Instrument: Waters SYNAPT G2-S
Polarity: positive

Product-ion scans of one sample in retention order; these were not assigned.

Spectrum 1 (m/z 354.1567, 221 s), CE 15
102.0391(489)
104.0559(596)
114.9488(660)
120.0888(468)
125.0610(447)
125.0928(616)
128.0706(681)
131.0834(447)
132.9037(614)
133.0635(1000)
133.0770(660)
151.0612(511)
152.9299(489)
152.9963(700)
155.0360(468)
161.0298(514)
165.9684(638)
171.0210(532)
177.0204(681)
177.0524(787)
179.0120(447)
188.0728(447)
194.0805(468)
201.9534(660)
203.9795(511)
207.0540(447)
223.1132(681)
225.0558(486)
240.0792(830)
268.0853(766)
290.1778(702)
295.1508(702)
298.0454(468)
336.1481(936)
336.1758(511)
337.1588(702)

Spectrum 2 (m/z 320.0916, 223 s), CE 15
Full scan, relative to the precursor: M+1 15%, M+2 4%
103.0525(370)
108.9938(741)
109.0652(426)
128.8751(407)
130.0763(963)
131.0809(593)
135.0489(478)
136.0746(426)
139.0742(611)
145.0994(815)
156.0909(611)
170.0589(389)
180.0527(926)
180.9620(386)
181.1022(407)
183.1204(556)
192.0072(556)
194.0377(481)
196.8950(426)
198.0065(573)
205.0919(389)
207.0742(537)
210.0208(796)
220.1305(556)
221.0865(629)
228.1219(704)
241.1264(1000)
250.0273(444)
253.1402(444)
253.1715(481)
263.1259(537)
275.0241(407)
302.1093(407)
304.7455(593)
309.0962(675)
309.1026(528)

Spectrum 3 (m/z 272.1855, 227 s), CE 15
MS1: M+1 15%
105.0723(150)
111.0780(160)
115.0515(349)
119.0891(371)
120.0939(156)
128.0626(312)
128.0755(174)
129.0722(193)
129.0917(400)
130.0519(184)
141.0722(239)
144.0804(760)
144.1006(185)
144.1054(391)
146.0584(257)
147.0420(152)
148.0466(285)
154.0755(179)
158.0741(152)
161.1327(639)
167.0750(423)
168.0812(363)
173.1351(285)
180.0789(326)
181.1761(179)
192.1759(265)
196.1136(221)
213.1105(285)
220.1674(720)
220.1737(967)
221.1768(221)
238.1808(1000)
239.1830(322)
256.1921(271)
257.1533(221)
272.1866(216)

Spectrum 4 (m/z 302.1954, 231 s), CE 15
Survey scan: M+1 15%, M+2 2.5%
112.9894(127)
114.9671(152)
115.0543(98)
115.0717(87)
116.0612(83)
121.0669(127)
133.9824(109)
135.8526(102)
143.0868(145)
144.0098(127)
144.1056(91)
165.0701(83)
171.1010(185)
171.1205(112)
176.0144(98)
179.0588(102)
192.8706(131)
193.1257(178)
198.0251(120)
201.0533(83)
203.0383(102)
211.0671(160)
214.1064(268)
215.0034(83)
215.0739(127)
220.1705(91)
223.8415(98)
243.1226(93)
246.0210(138)
259.1108(91)
260.9469(134)
262.0602(141)
263.0070(91)
270.0508(221)
297.0751(134)
302.1964(1000)

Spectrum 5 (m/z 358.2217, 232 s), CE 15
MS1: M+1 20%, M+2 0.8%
109.1005(240)
118.0651(271)
119.0493(256)
121.1008(256)
131.0508(248)
133.0980(253)
135.1157(526)
139.9917(217)
144.0997(264)
147.0848(488)
150.0971(248)
157.0980(287)
159.0559(333)
167.1059(256)
169.0950(256)
175.0029(233)
175.0079(238)
183.0482(341)
183.0643(256)
190.0924(209)
193.0102(287)
193.0201(240)
195.1293(217)
205.8787(248)
211.0692(279)
217.1403(209)
225.0798(225)
226.1327(271)
261.0875(256)
284.7386(248)
287.1111(225)
294.1703(279)
302.7838(279)
309.1087(341)
346.1445(248)
358.2178(1000)

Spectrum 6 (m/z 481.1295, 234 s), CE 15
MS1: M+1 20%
117.0705(14)
123.1220(13)
136.0795(11)
155.8479(12)
157.9610(17)
186.8958(21)
211.0641(24)
224.9030(12)
284.0871(12)
287.0889(16)
291.8817(12)
302.3024(14)
303.2815(15)
305.0986(1000)
305.1329(19)
305.1764(17)
306.1015(123)
307.1093(54)
318.3178(12)
324.3102(13)
333.0132(10)
337.1707(11)
345.2204(11)
373.1179(11)
376.8307(14)
383.6767(14)
412.8310(12)
424.2136(11)
429.9602(12)
435.1092(12)
435.8179(14)
446.3006(25)
461.0308(14)
465.2539(26)
466.2673(18)
481.1289(14)

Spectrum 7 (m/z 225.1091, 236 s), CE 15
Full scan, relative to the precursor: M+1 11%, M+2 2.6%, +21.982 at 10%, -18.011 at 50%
103.0984(104)
108.0531(142)
111.0566(129)
112.9509(168)
112.9904(115)
119.0874(136)
131.0846(155)
132.9029(136)
136.0388(154)
137.9651(136)
140.0483(117)
144.9937(117)
147.9110(188)
148.0466(155)
149.9042(110)
150.0976(194)
150.9164(97)
154.0723(214)
155.0880(240)
165.0697(291)
166.0727(220)
166.9356(214)
170.9873(129)
171.0810(121)
171.9819(201)
177.9145(311)
179.0618(175)
179.0838(104)
180.0833(129)
183.0756(149)
188.1080(194)
191.1413(136)
192.0949(136)
197.0943(181)
221.1065(207)
225.1091(1000)

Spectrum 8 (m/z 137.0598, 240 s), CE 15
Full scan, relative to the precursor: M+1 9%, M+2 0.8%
113.0380(465)
121.1018(1000)
137.0614(860)

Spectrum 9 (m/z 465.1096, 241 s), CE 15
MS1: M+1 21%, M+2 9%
100.0773(574)
111.0781(475)
117.0712(541)
121.1001(656)
129.0705(853)
134.1019(639)
159.0098(558)
180.1358(492)
182.0544(426)
183.0080(426)
214.0464(426)
229.0875(443)
231.0330(508)
236.0492(672)
247.0814(426)
273.0777(459)
274.0971(508)
280.1366(443)
281.8770(524)
288.0859(1000)
289.0699(754)
291.1209(426)
291.1533(771)
292.1529(688)
293.1392(558)
318.0655(524)
323.3587(508)
341.1266(541)
372.8998(443)
382.1024(574)
396.7733(443)
404.2362(590)
405.2439(541)
421.0759(836)
448.1381(656)
451.2040(524)

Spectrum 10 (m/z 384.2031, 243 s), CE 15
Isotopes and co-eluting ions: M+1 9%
109.1030(79)
126.9843(41)
133.1004(56)
135.0815(145)
145.1039(43)
157.1006(42)
158.1074(69)
158.1703(53)
159.1172(45)
159.9819(54)
162.8806(44)
173.1320(63)
174.1087(42)
197.1295(48)
200.0291(44)
207.0969(86)
209.1118(63)
209.1185(105)
215.2749(54)
217.1336(51)
228.7958(43)
233.8606(47)
252.1008(61)
263.7115(42)
267.8209(64)
268.1665(45)
275.2924(50)
282.8132(44)
293.8906(57)
304.6689(48)
310.0990(44)
317.3951(46)
336.1283(51)
351.1638(58)
375.3456(45)
384.2023(1000)

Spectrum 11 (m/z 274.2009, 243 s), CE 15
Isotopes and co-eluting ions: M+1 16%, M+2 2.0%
111.0002(206)
116.9743(427)
125.0966(244)
129.0802(206)
131.9179(458)
132.9017(297)
135.1159(198)
135.8706(221)
136.9682(351)
144.9113(275)
148.0480(290)
149.9079(282)
150.1254(191)
150.8735(237)
150.9366(198)
151.9195(189)
153.0169(1000)
158.9008(382)
160.0807(305)
173.0648(214)
173.1166(298)
175.0454(206)
175.1234(206)
179.1059(191)
189.1013(244)
191.0098(351)
200.1157(252)
203.1041(298)
213.0882(198)
214.9181(237)
216.1361(221)
227.1876(214)
230.9788(328)
232.0171(198)
247.0598(275)
274.2021(298)

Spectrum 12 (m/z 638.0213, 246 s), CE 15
112.0885(281)
141.1039(339)
145.0602(453)
158.0899(524)
167.0458(450)
183.1495(867)
197.0972(354)
214.0819(931)
215.1125(286)
215.1371(397)
226.0813(281)
285.1585(500)
333.7155(349)
342.7538(323)
382.1748(407)
469.2808(460)
472.0594(286)
486.3018(1000)
499.2884(307)
526.2976(392)
543.3249(587)
550.3700(381)
565.8521(370)
567.3372(281)
569.8560(323)
570.2720(302)
571.1818(281)
604.5905(360)
610.8271(354)
614.3602(344)
618.3747(344)
624.1205(381)
632.3651(407)
632.6876(402)
633.0097(610)
633.0220(723)

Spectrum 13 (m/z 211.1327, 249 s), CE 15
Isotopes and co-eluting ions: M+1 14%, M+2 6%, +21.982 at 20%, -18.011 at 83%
117.0716(396)
118.0477(333)
118.9197(458)
128.0645(292)
130.9445(292)
141.0685(333)
141.1768(329)
145.0995(833)
152.0596(415)
153.0638(396)
164.9985(542)
165.0709(1000)
167.0859(729)
169.0984(667)
181.0712(917)
206.8212(414)

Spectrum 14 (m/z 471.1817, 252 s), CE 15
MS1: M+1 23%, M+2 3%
131.0840(29)
134.9831(29)
143.0182(30)
143.0815(46)
146.1080(46)
169.1027(29)
191.0371(46)
192.8890(31)
195.0072(29)
200.0694(32)
209.0398(59)
211.0798(32)
211.1528(45)
217.0331(60)
221.0345(30)
237.8255(30)
241.7953(40)
246.1731(37)
277.1408(1000)
278.1444(143)
279.1177(43)
279.1424(31)
279.1517(46)
287.2000(34)
295.1518(955)
296.1484(46)
296.1584(83)
297.1642(398)
298.1682(126)
299.1404(38)
299.1809(86)
363.3227(33)
375.4088(36)
382.1100(44)
411.9212(36)
471.1809(31)

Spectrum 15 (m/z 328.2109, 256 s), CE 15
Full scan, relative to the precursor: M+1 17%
105.0032(251)
107.0840(473)
109.9810(296)
129.0694(311)
131.0871(414)
132.0353(370)
133.9768(237)
137.0598(370)
143.0822(274)
144.1019(651)
147.1204(318)
149.0972(784)
150.0961(337)
151.1125(222)
153.0238(843)
153.0910(222)
155.0631(214)
160.9709(391)
163.0415(303)
167.1079(503)
187.1141(311)
198.0828(229)
199.0194(214)
209.0446(653)
209.8717(325)
210.8715(473)
225.0770(237)
227.0483(394)
227.0595(685)
227.0899(237)
259.1513(325)
265.1128(288)
269.1340(295)
269.1405(276)
328.2063(826)
328.2128(1000)

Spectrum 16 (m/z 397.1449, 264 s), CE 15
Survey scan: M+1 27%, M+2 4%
102.9253(329)
109.0646(342)
121.0993(377)
122.0616(747)
123.0119(532)
133.0318(405)
135.0398(456)
137.0590(354)
143.9954(456)
147.1173(519)
153.0179(374)
158.0251(380)
165.0760(583)
177.0001(353)
177.0919(668)
192.0245(329)
194.1542(481)
195.0164(494)
201.0895(658)
205.1585(481)
209.0302(481)
213.0864(392)
221.1129(823)
223.1270(432)
225.1456(380)
227.0001(494)
248.0924(367)
275.1298(519)
277.0509(430)
284.8995(671)
295.1504(532)
303.9526(557)
310.0586(506)
315.1616(1000)
365.1147(456)
379.1669(329)

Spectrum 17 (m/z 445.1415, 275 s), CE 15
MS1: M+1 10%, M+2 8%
126.0293(164)
130.0719(318)
137.0624(259)
139.0453(281)
139.9591(180)
153.0611(429)
171.0670(206)
174.0663(159)
176.0100(153)
181.1015(153)
195.1026(206)
202.0993(159)
209.0272(175)
221.0704(158)
223.1367(217)
227.0926(238)
251.0950(365)
253.1436(233)
262.8356(175)
262.9844(159)
270.1133(228)
270.1349(185)
271.1198(304)
271.1453(159)
273.1053(492)
273.1130(1000)
273.7499(254)
294.9634(159)
323.8665(159)
329.1324(233)
368.0313(291)
372.0326(196)
395.2859(222)
413.1370(185)
431.0522(153)
436.8775(286)

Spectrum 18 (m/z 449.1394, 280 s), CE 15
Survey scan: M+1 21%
107.9867(144)
125.0582(182)
132.0516(126)
172.0742(97)
173.0979(89)
204.9240(86)
205.0540(141)
209.0870(219)
211.0439(145)
227.0941(178)
228.1451(108)
231.1350(136)
237.1451(112)
257.1094(463)
258.1125(89)
263.0554(171)
265.7558(86)
273.1106(946)
275.1216(1000)
275.1632(517)
276.0726(86)
276.1218(149)
277.1784(208)
287.1334(89)
293.1709(100)
298.9402(89)
305.9356(160)
313.1469(104)
327.9314(197)
345.0165(104)
345.6713(119)
371.6769(112)
377.1873(89)
381.0245(93)
433.2220(175)
435.2003(97)

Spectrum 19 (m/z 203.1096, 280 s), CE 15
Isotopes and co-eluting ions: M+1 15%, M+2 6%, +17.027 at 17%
116.9755(286)
119.0860(306)
121.9563(428)
126.0484(877)
129.0699(775)
132.0773(775)
133.1008(510)
134.0597(653)
142.0769(326)
143.0842(570)
145.1030(408)
146.1067(388)
151.0051(694)
152.9012(306)
159.0786(877)
161.1360(1000)

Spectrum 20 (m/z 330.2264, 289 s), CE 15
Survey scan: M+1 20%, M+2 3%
113.0623(230)
128.0757(257)
133.1008(520)
134.9903(322)
136.1201(296)
137.0598(790)
138.0608(217)
140.1088(329)
140.9872(217)
141.0183(290)
141.1262(1000)
143.0825(342)
144.0468(217)
151.1136(230)
160.0351(276)
161.0995(286)
169.1207(980)
175.0771(276)
185.0958(217)
187.0777(401)
189.0859(243)
189.0942(211)
189.8444(204)
191.1037(257)
197.0959(197)
205.1271(243)
208.0169(283)
208.0665(204)
209.8700(217)
213.0465(382)
222.0673(309)
247.1301(395)
260.7884(211)
266.1446(204)
273.1343(211)
289.1361(454)

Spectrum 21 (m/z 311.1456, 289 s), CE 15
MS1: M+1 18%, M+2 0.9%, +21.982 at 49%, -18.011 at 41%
107.0823(265)
111.0438(346)
119.0845(435)
120.0792(133)
129.0694(189)
131.0720(141)
131.0855(185)
135.1199(133)
137.0576(166)
137.0623(124)
140.8757(141)
142.0788(125)
143.0837(346)
145.1035(177)
148.1227(157)
151.1391(145)
153.0504(174)
154.0765(149)
159.1196(133)
167.0839(137)
169.0748(197)
170.0846(137)
173.0827(169)
177.1262(149)
179.0166(117)
180.0953(290)
185.0475(120)
209.8738(398)
210.0942(129)
233.0837(197)
234.1427(137)
239.1416(125)
251.8988(181)
252.8963(153)
265.1385(149)
311.1457(1000)

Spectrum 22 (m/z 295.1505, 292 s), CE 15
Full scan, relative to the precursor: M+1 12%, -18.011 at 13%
105.0717(301)
107.0872(241)
119.0848(203)
123.0764(331)
131.0858(241)
132.9045(489)
136.0591(241)
138.9996(316)
140.0636(165)
148.9901(195)
149.0581(158)
149.9089(391)
151.0428(188)
163.0754(173)
163.9919(210)
166.9301(177)
168.0837(158)
168.9218(391)
171.1474(158)
184.0230(241)
190.0069(173)
193.0797(301)
194.1106(164)
196.0977(158)
197.0961(165)
198.0338(158)
209.8698(188)
217.1090(218)
218.9563(256)
221.0439(172)
225.1209(226)
233.1072(218)
234.0855(241)
241.0901(165)
266.7932(195)
295.1480(1000)

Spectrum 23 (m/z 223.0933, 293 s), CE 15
115.0534(294)
117.0704(608)
122.0953(588)
122.9690(274)
124.0759(588)
125.0628(392)
125.8595(529)
131.0871(647)
133.9082(330)
138.9578(373)
148.1148(373)
152.8078(294)
157.0988(294)
160.0742(314)
163.1492(392)
165.0708(294)
170.0859(667)
173.9573(1000)
176.8564(412)
177.1204(314)

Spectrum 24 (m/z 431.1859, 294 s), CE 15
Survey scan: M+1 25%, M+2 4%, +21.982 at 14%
107.8939(57)
129.0020(43)
137.0882(46)
138.0931(69)
145.1040(50)
147.0933(62)
164.0871(41)
179.0411(50)
180.1012(142)
221.2531(90)
221.9677(59)
244.9023(51)
247.1015(42)
255.1557(1000)
256.1612(178)
286.0562(50)
288.6914(83)
289.2885(56)
294.0768(52)
306.0987(64)
310.2442(86)
310.9472(61)
317.0642(60)
317.0840(48)
327.0104(42)
341.8657(41)
343.4091(56)
350.3340(50)
351.0722(48)
354.2169(74)
365.9408(62)
372.1418(57)
382.0134(74)
396.7736(45)
407.0602(59)
413.1618(43)

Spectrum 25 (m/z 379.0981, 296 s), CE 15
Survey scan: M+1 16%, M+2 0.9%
105.0706(242)
107.0133(319)
109.9834(286)
110.0607(417)
123.0810(297)
135.0753(242)
142.0757(494)
146.9209(286)
155.0848(363)
161.1331(242)
162.0137(242)
163.9921(297)
181.0111(352)
182.0984(275)
189.8666(319)
190.0369(275)
199.0163(242)
199.0227(330)
203.0667(286)
213.0227(319)
220.1223(286)
235.0829(505)
236.1196(374)
237.0776(396)
255.0695(352)
257.0916(253)
263.1062(242)
275.8219(252)
280.2252(341)
296.1727(242)
303.7962(483)
311.1116(253)
319.9550(385)
327.1904(286)
335.9955(242)
379.0993(1000)

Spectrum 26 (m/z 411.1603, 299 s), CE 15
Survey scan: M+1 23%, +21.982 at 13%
119.9117(195)
133.0661(223)
138.9679(236)
148.9893(195)
150.1327(237)
156.0371(244)
157.0998(327)
185.1357(313)
187.1483(244)
191.0720(264)
208.1228(209)
211.1474(230)
214.9983(195)
235.1239(265)
235.1292(1000)
235.9819(237)
237.1449(292)
239.2463(202)
242.9435(223)
257.1075(355)
297.6979(209)
312.6723(285)
315.7374(250)
331.0495(285)
336.1078(209)
338.8742(383)
340.2473(244)
348.0542(237)
358.9034(216)
360.4332(230)
362.8618(223)
371.7902(202)
386.0141(202)
399.0574(230)
400.4148(216)
408.4443(202)

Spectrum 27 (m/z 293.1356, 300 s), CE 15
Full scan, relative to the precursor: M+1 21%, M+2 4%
104.0500(724)
115.0549(1000)
117.0593(448)
123.1150(483)
135.0907(741)
147.9811(517)
149.0622(689)
157.1029(724)
161.0418(396)
161.0866(655)
162.0219(448)
162.0693(793)
173.0977(569)
175.9111(448)
179.9854(379)
183.8425(362)
190.1251(621)
193.0191(535)
193.1010(362)
194.9246(448)
195.0069(360)
197.0727(362)
206.1583(500)
207.0127(500)
207.1001(414)
207.8764(604)
211.0281(569)
211.9855(517)
217.0235(379)
228.8849(811)
235.0963(586)
241.0791(396)
241.1191(483)
244.0707(465)
265.0894(431)
275.1255(569)

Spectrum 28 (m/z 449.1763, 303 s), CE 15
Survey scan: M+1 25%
112.0756(8)
123.0460(9)
140.0657(6)
192.0972(6)
276.1605(59)
277.1418(10)
283.9837(7)
286.1165(24)
286.1381(10)
287.1214(22)
318.1458(8)
335.1091(7)
425.7583(6)
449.1763(1000)

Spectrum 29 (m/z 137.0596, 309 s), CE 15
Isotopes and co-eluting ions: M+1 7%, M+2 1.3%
120.0433(1000)

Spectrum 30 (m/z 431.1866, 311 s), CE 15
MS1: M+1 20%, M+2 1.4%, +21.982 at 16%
104.0827(34)
126.0204(35)
137.9421(29)
140.1251(33)
149.0934(34)
152.0594(37)
161.0610(29)
175.9830(37)
180.1002(85)
181.1073(31)
184.0739(42)
193.1599(33)
199.9864(29)
217.9087(31)
218.0398(28)
218.0748(33)
233.0268(31)
237.1327(31)
255.1566(1000)
256.1585(242)
257.1090(49)
259.1739(30)
264.9850(46)
286.7887(48)
299.2339(32)
301.0482(36)
306.0970(34)
314.0536(31)
326.7706(31)
327.0070(31)
348.1378(32)
357.1336(42)
367.7118(30)
405.6878(36)
408.1506(38)
431.1862(78)
